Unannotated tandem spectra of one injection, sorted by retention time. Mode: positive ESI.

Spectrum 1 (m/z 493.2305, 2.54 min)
# MZ Abund
110.072 713
122.058 749
130.068 678
139.038 713
146.074 678
165.055 785
169.071 749
176.112 678
186.095 678
189.089 749
194.100 713
247.126 749
255.071 749
267.020 749
278.117 713
281.142 713
299.095 713
340.119 892
365.091 713
369.155 928
439.247 713
455.198 713
455.245 713
482.702 928
489.751 713
491.167 749
491.202 999
491.310 713

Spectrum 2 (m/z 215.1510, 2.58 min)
# MZ Abund
91.056 75
96.093 69
98.103 62
105.069 78
109.100 56
111.078 59
117.067 69
119.085 69
125.099 84
126.126 53
137.096 109
138.104 72
140.043 62
154.123 999
154.150 72
155.123 112
157.049 62
160.006 69
162.049 62
162.085 69
169.124 87
169.935 59
172.132 371
173.137 134
187.031 84
197.126 91
213.151 72

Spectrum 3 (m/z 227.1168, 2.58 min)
# MZ Abund
98.997 605
100.995 696
109.064 727
119.091 696
125.132 818
126.041 576
154.140 727
177.071 605
186.953 999
189.046 485
193.120 515
204.962 757
210.151 848
211.137 576
213.131 636
215.037 727
225.107 636

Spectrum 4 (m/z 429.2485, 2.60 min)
# MZ Abund
103.038 26
104.106 50
133.086 180
177.112 141
184.072 32
185.040 23
186.129 24
201.104 22
221.136 121
225.112 31
226.105 152
227.110 38
229.120 26
239.149 32
265.165 50
266.176 22
281.176 22
309.192 48
327.200 67
353.217 35
371.231 65
397.241 23
403.161 23
410.191 36
413.190 23
415.254 999
416.256 77
421.994 23

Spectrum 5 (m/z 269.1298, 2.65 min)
# MZ Abund
109.102 444
111.039 444
113.975 488
114.966 488
126.044 577
133.088 466
135.077 488
145.018 666
149.059 422
163.028 910
175.030 422
181.035 422
181.065 533
183.012 422
186.135 444
193.085 466
203.077 488
211.008 466
229.019 999
233.082 511
240.110 577
247.025 533
247.107 533
249.111 488
249.155 444
252.123 511
261.124 488
267.122 955

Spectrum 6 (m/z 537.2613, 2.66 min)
# MZ Abund
123.042 687
159.087 750
170.060 718
173.089 999
173.128 655
177.111 999
180.074 780
181.038 718
182.048 687
195.068 750
207.097 655
222.150 937
231.050 687
239.996 655
263.142 655
271.107 718
276.171 687
317.210 655
333.181 655
365.130 780
426.133 655
462.147 780
487.519 812
499.124 750
503.950 655
529.231 655
533.497 812
535.240 780

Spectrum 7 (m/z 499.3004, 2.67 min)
# MZ Abund
111.045 43
111.077 43
120.080 47
129.057 45
133.085 124
155.069 115
175.098 47
177.113 191
194.084 54
209.096 45
217.076 45
239.148 117
243.128 50
261.130 50
263.112 50
265.139 70
265.165 54
268.109 47
287.150 47
287.198 63
305.161 74
349.157 47
393.215 67
394.213 74
411.227 106
493.750 47
496.352 88
497.235 999

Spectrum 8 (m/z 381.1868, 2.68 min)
# MZ Abund
95.063 371
109.062 371
121.038 999
125.094 354
134.046 338
139.047 451
141.003 371
161.102 338
178.078 322
181.121 306
186.107 338
195.115 419
209.119 322
214.116 306
235.041 322
247.135 338
256.145 516
265.168 354
290.699 338
293.881 322
294.096 387
337.172 903
351.107 322
363.140 548
363.164 870
364.157 403
366.193 322
379.213 338

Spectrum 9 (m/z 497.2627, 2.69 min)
# MZ Abund
110.097 348
122.097 287
129.107 393
139.050 348
154.047 303
155.035 363
167.084 318
188.074 287
197.126 303
238.154 318
240.162 348
243.117 333
245.077 303
251.117 303
261.120 348
267.154 999
283.169 303
287.100 318
318.046 303
365.136 318
390.055 303
419.175 333
423.723 303
443.231 318
469.230 348
491.249 454
493.282 303
495.244 878

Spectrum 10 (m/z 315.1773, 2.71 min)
# MZ Abund
105.034 271
107.050 66
120.078 103
130.064 106
131.027 68
131.045 66
149.028 66
149.058 380
150.031 71
162.102 66
168.095 66
188.068 163
205.100 106
211.077 357
212.081 123
219.080 88
223.077 94
225.091 342
227.123 83
235.075 68
237.098 188
241.087 143
253.124 71
270.125 294
279.138 999
280.138 271
300.116 86
313.159 103

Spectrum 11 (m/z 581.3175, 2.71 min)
# MZ Abund
137.081 428
181.047 624
201.127 678
205.142 446
243.132 624
245.080 660
249.113 927
267.121 981
267.156 999
268.129 696
272.122 410
286.141 481
325.160 481
330.169 428
362.152 464
365.136 713
367.149 517
369.224 410
371.152 856
385.705 446
390.228 642
401.167 410
417.154 464
443.143 410
476.988 464
478.209 410
579.330 713
579.767 481

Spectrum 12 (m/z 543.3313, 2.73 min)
# MZ Abund
99.043 176
111.046 155
131.069 171
133.085 952
155.070 326
167.070 176
175.096 166
177.112 652
178.114 243
181.050 518
183.058 171
199.057 166
199.096 295
217.106 197
221.139 564
222.141 197
261.134 999
262.137 155
305.158 787
306.166 222
309.190 166
327.196 181
349.187 393
375.194 155
393.214 181
455.247 373
499.274 305
501.281 233

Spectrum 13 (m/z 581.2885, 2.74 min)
# MZ Abund
127.081 153
181.049 213
202.115 147
225.186 147
230.111 173
239.087 160
257.050 153
265.881 153
291.134 200
304.160 147
309.160 167
363.129 153
365.137 999
366.138 340
387.053 260
400.685 153
411.103 193
417.154 207
419.181 173
425.219 173
439.043 153
461.767 153
472.224 153
503.714 173
510.901 193
527.304 173
541.305 187
577.484 160

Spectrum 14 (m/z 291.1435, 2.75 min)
# MZ Abund
100.993 406
115.036 359
120.083 343
136.070 406
139.048 375
144.062 328
145.015 375
145.052 328
155.068 390
189.045 562
194.071 328
203.079 390
207.051 546
218.118 343
225.090 656
227.054 390
230.123 375
233.072 578
234.067 328
247.098 390
251.080 671
257.059 328
261.095 453
272.157 422
277.110 422
283.147 999
284.150 453
287.155 328

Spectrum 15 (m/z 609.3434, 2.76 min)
# MZ Abund
95.047 578
110.069 526
157.102 605
176.099 526
182.080 578
214.888 526
235.136 605
249.080 526
287.026 552
293.138 762
339.884 736
353.095 736
373.208 605
451.133 552
468.137 605
525.286 762
532.465 789
547.493 815
548.997 973
579.210 552
591.316 657
600.275 894
602.282 631
606.307 999
606.795 710
606.947 657
607.226 605
607.330 631

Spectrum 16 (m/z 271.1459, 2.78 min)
# MZ Abund
97.989 415
131.075 354
139.055 323
144.058 384
145.018 461
159.076 446
161.067 430
163.028 799
173.065 338
181.038 307
186.061 307
188.104 354
194.938 354
196.082 430
205.093 692
207.052 507
211.029 323
211.986 338
217.027 307
227.099 415
232.136 354
233.071 999
249.111 323
249.143 323
253.116 584
254.148 476
259.091 354
263.144 415

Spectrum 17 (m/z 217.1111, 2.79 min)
# MZ Abund
101.056 265
111.043 674
113.058 241
121.069 325
127.075 265
131.050 241
137.062 241
141.067 265
155.069 156
155.110 277
155.139 337
173.081 999
178.089 229
195.049 253
199.096 289

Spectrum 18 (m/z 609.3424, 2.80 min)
# MZ Abund
111.073 469
122.067 428
139.085 489
148.075 469
150.985 469
155.107 428
181.113 510
185.105 428
201.110 489
220.092 510
239.103 469
265.108 632
275.124 428
290.154 469
303.048 714
331.123 775
344.175 469
354.187 510
365.138 999
366.136 469
436.705 530
493.176 448
543.138 489
589.341 693
592.632 612
594.327 571
603.328 448
605.620 428

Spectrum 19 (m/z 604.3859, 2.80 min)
# MZ Abund
99.042 292
113.060 89
125.057 89
129.057 110
131.073 93
133.084 203
135.024 119
173.076 89
175.095 161
177.109 148
200.861 97
213.146 93
243.121 127
261.128 97
263.131 89
266.172 97
291.115 89
327.202 89
365.140 123
459.267 93
482.663 102
527.170 114
536.611 106
573.578 93
580.676 106
587.325 999
588.329 322
589.329 114

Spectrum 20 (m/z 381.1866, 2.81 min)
# MZ Abund
93.041 162
95.065 169
108.084 162
121.038 266
121.102 143
122.040 156
126.001 130
129.068 143
152.079 175
177.119 162
181.820 136
192.139 136
197.048 130
197.081 182
203.973 130
213.085 156
233.166 175
285.291 162
297.114 169
319.161 201
320.184 149
331.222 143
333.108 143
349.366 156
362.247 130
363.155 999
364.155 500
373.673 136

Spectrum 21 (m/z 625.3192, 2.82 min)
# MZ Abund
99.045 476
137.064 500
197.083 999
203.101 452
209.077 500
211.191 571
216.108 571
219.067 571
223.099 571
239.088 476
259.078 452
267.026 500
309.173 523
313.097 476
323.125 547
341.187 452
382.728 595
479.244 523
489.210 571
507.791 523
548.931 571
551.267 523
571.335 523
575.265 476
589.302 476
590.311 547
623.231 666
623.342 476

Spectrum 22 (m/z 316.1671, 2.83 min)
# MZ Abund
127.037 144
131.072 150
133.085 245
138.039 167
149.060 951
150.066 150
162.062 144
164.077 150
177.113 185
181.050 167
186.084 138
189.103 138
208.100 383
217.116 161
219.122 413
230.115 377
241.135 150
250.082 150
252.122 197
261.128 161
274.138 203
274.768 156
281.139 179
283.144 209
305.158 999
306.147 239
310.177 179
314.144 383

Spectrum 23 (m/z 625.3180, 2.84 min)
# MZ Abund
129.102 666
141.116 766
177.058 866
191.984 766
200.132 733
210.145 633
232.094 633
243.036 699
251.130 633
251.152 799
259.086 466
307.104 666
309.030 666
314.182 666
384.141 899
387.174 666
409.102 633
508.284 766
532.033 666
553.159 832
565.278 500
565.630 799
572.350 666
579.349 633
613.321 999
619.303 733
621.046 633
622.419 566

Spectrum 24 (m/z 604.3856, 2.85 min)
# MZ Abund
111.044 51
133.087 50
155.070 44
177.114 50
195.121 31
199.097 29
221.138 51
243.122 25
283.175 40
287.150 23
305.161 42
349.183 58
375.204 27
393.207 60
437.242 26
455.249 21
481.267 30
499.272 33
587.328 999
588.331 332
589.332 84
601.311 20

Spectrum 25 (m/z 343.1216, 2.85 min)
# MZ Abund
105.034 110
110.036 40
125.026 73
127.037 38
136.014 38
140.047 190
152.042 48
153.055 71
155.070 59
163.074 161
181.049 999
182.053 119
199.059 104
200.065 37
205.120 46
238.047 42
270.059 66
282.069 37
283.162 37
285.190 38
297.193 37
299.129 46
304.191 49
324.163 40
325.093 97
325.186 37
326.091 49
341.146 38

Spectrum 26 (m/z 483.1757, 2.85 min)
# MZ Abund
111.037 60
126.061 62
137.022 62
137.055 77
151.038 60
153.055 65
171.065 125
177.058 62
181.049 999
182.053 213
183.058 74
201.126 68
207.063 68
211.009 60
231.064 196
232.067 145
239.091 60
241.072 88
265.122 65
266.104 60
293.152 62
325.091 219
328.703 74
343.104 272
344.101 85
368.655 62
387.260 68
415.136 62

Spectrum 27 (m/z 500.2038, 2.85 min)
# MZ Abund
97.066 114
115.085 76
123.004 114
125.023 67
125.059 111
137.027 82
147.044 95
151.036 76
153.055 168
167.071 60
177.111 67
181.049 999
182.052 193
189.081 76
189.127 60
199.059 285
248.058 67
255.058 73
283.142 70
283.166 60
301.085 63
309.180 67
324.062 82
325.091 206
343.102 206
423.114 67
432.121 117
494.678 86

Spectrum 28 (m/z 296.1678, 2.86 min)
# MZ Abund
109.064 271
121.095 229
133.086 385
134.064 229
144.079 312
166.088 947
188.100 437
189.051 343
191.104 260
195.068 271
199.093 260
207.059 271
209.119 260
209.162 239
210.117 323
219.123 447
228.119 229
232.124 229
239.086 354
239.234 562
251.081 312
253.049 239
257.245 916
263.113 239
277.126 239
282.691 239
285.162 885
294.146 999

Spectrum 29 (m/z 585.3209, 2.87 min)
# MZ Abund
120.080 435
132.085 371
133.085 870
173.075 354
177.113 999
181.043 564
195.127 661
233.072 387
243.126 371
252.054 354
273.189 483
284.130 403
287.146 532
293.147 516
294.148 419
305.128 354
307.104 354
310.013 371
343.147 516
393.211 580
404.839 435
409.215 354
423.265 387
455.262 500
573.621 500
578.947 403
583.297 661
583.553 435

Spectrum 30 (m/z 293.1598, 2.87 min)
# MZ Abund
131.079 125
135.091 119
144.074 125
145.018 228
155.102 147
163.027 369
166.089 266
168.106 130
177.109 130
184.079 130
188.100 266
189.043 185
196.084 233
207.052 174
210.118 304
227.108 136
232.134 217
233.069 652
242.123 147
249.124 125
251.080 190
254.148 152
257.155 136
270.121 125
274.171 304
275.259 125
277.096 239
285.160 999

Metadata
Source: Homo sapiens
Mass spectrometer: maXis
Material: skin swab
Title: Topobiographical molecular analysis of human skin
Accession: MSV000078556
